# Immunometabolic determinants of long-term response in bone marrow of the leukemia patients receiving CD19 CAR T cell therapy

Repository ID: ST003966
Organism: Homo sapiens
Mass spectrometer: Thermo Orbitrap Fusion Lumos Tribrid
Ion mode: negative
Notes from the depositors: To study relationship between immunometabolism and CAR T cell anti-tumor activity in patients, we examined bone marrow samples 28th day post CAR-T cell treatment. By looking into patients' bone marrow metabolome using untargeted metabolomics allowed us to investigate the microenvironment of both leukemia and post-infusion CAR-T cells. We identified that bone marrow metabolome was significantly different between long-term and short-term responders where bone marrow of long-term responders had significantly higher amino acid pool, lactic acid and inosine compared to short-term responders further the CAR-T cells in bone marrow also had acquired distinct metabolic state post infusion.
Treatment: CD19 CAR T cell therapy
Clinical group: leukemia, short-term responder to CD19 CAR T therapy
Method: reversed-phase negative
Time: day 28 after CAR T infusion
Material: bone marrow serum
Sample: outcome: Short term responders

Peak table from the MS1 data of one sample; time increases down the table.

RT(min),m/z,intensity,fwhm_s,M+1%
8.59,276.991,1.2e6,54,-
8.59,305.023,1.2e6,42,-
8.59,229.009,9.7e5,22,-
8.59,251.093,8.5e5,3,-
8.59,249.016,3.7e5,48,-
8.59,603.030,1.9e5,14,-
8.59,247.020,1.8e5,72,-
8.59,279.026,1.8e5,39,-
8.60,163.113,1.1e6,2,-
8.60,455.248,2.7e5,13,-
8.60,237.016,2.6e5,51,-
8.61,550.246,7.4e5,5,34
8.61,315.181,3.8e5,2,-
8.62,214.994,9.0e5,39,-
8.62,183.139,8.8e5,2,-
8.63,542.337,3.5e5,55,-
8.63,162.999,2.6e5,5,-
8.64,319.039,5.4e5,34,-
8.64,337.142,4.9e5,5,-
8.64,173.926,2.1e5,34,-
8.64,596.293,1.9e5,16,-
8.65,496.305,1.3e6,4,22
8.65,193.087,1.2e6,3,-
8.65,275.013,3.4e5,65,-
8.65,624.313,2.9e5,2,-
8.65,178.296,2.4e5,4,-
8.65,546.297,1.7e5,2,-
8.66,289.028,2.5e5,26,-
8.67,653.223,6.6e5,2,-
8.67,187.134,4.9e5,2,-
8.67,427.041,3.9e5,90,-
8.67,217.009,2.3e5,53,-
8.68,319.002,1.1e6,51,-
8.68,284.980,3.7e5,23,-
8.69,283.001,1.2e6,47,-
8.69,287.013,9.5e5,38,-
8.69,285.207,7.2e5,5,-
8.69,317.023,5.0e5,41,-
8.69,285.016,4.8e5,74,-
8.69,297.017,3.8e5,55,-
